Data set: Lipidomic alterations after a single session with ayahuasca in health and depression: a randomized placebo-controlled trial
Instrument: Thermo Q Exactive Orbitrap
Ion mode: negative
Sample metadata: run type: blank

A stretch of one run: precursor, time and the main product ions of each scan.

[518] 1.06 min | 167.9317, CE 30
BEGIN PEAKS
(61.9883, 74)
(76.9700, 10)
(82.9542, 100)
(84.9512, 12)
(94.9806, 4)
(125.0972, 7)
(149.0094, 9)
(150.0098, 1)
(150.9887, 4)
(153.0068, 2)
(166.0500, 1)
(167.9316, 4)
END PEAKS

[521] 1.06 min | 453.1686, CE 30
BEGIN PEAKS
(51.9910, 4)
(59.0137, 15)
(61.9883, 100)
(82.9541, 11)
(127.0005, 7)
(169.7876, 7)
(190.2314, 5)
(274.8808, 16)
(334.8455, 6)
(335.2759, 5)
(341.2272, 6)
(346.9198, 9)
(370.8689, 30)
(371.8679, 11)
(372.8668, 8)
(392.8513, 32)
(393.8517, 7)
(394.8475, 12)
(407.9833, 5)
END PEAKS

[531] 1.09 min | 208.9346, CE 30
BEGIN PEAKS
(59.0137, 9)
(61.9883, 12)
(76.9698, 1)
(96.9601, 9)
(110.0266, 1)
(124.9914, 100)
(127.0012, 10)
(141.0171, 3)
(149.0087, 2)
(154.9475, 4)
(167.0202, 10)
(168.0199, 1)
(172.9575, 4)
(207.0119, 5)
END PEAKS

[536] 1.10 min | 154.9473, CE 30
BEGIN PEAKS
(59.0138, 100)
(60.0171, 3)
(73.0294, 1)
(94.9806, 2)
(113.0610, 1)
(154.9473, 62)
END PEAKS

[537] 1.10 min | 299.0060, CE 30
BEGIN PEAKS
(59.0138, 100)
(60.0171, 3)
(61.9883, 3)
(82.9544, 2)
(87.0089, 2)
(125.0974, 1)
(149.0102, 2)
(154.9477, 3)
(167.0201, 1)
(174.9924, 10)
(183.0132, 1)
(217.0029, 40)
(218.0064, 4)
(232.9245, 3)
(239.0596, 6)
(240.0608, 1)
(297.1529, 7)
(297.2440, 7)
(297.2776, 1)
END PEAKS

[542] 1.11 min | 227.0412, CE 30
BEGIN PEAKS
(59.0138, 100)
(60.0171, 2)
(167.0202, 3)
END PEAKS

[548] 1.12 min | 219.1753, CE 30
BEGIN PEAKS
(59.0138, 10)
(60.0170, 1)
(61.9881, 1)
(112.9855, 1)
(154.9474, 2)
(156.9438, 1)
(172.9586, 2)
(174.9922, 3)
(175.9959, 1)
(178.9852, 1)
(217.0026, 2)
(219.1752, 100)
END PEAKS

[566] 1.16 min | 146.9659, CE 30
BEGIN PEAKS
(61.9883, 100)
(146.9657, 1)
END PEAKS

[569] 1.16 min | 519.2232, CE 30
BEGIN PEAKS
(59.0138, 100)
(60.0172, 3)
(61.9881, 6)
(68.9956, 1)
(69.0490, 1)
(82.9541, 2)
(112.9855, 4)
(167.1491, 1)
(366.2800, 1)
END PEAKS

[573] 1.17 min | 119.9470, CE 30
BEGIN PEAKS
(59.0138, 15)
(61.9883, 100)
(93.0345, 6)
(118.0411, 2)
(119.9469, 3)
END PEAKS

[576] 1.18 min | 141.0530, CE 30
BEGIN PEAKS
(59.0138, 100)
(60.0171, 3)
END PEAKS

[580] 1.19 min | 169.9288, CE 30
BEGIN PEAKS
(59.0137, 1)
(61.9883, 100)
(76.9700, 2)
(78.9667, 1)
(82.9542, 78)
(84.9512, 77)
(89.0242, 4)
(111.0815, 2)
(125.0970, 11)
(126.1008, 1)
(127.0765, 2)
(127.1127, 3)
(150.0108, 1)
(150.9891, 3)
(151.0065, 1)
(153.0067, 1)
(153.0920, 4)
(167.9309, 1)
(169.9283, 3)
END PEAKS
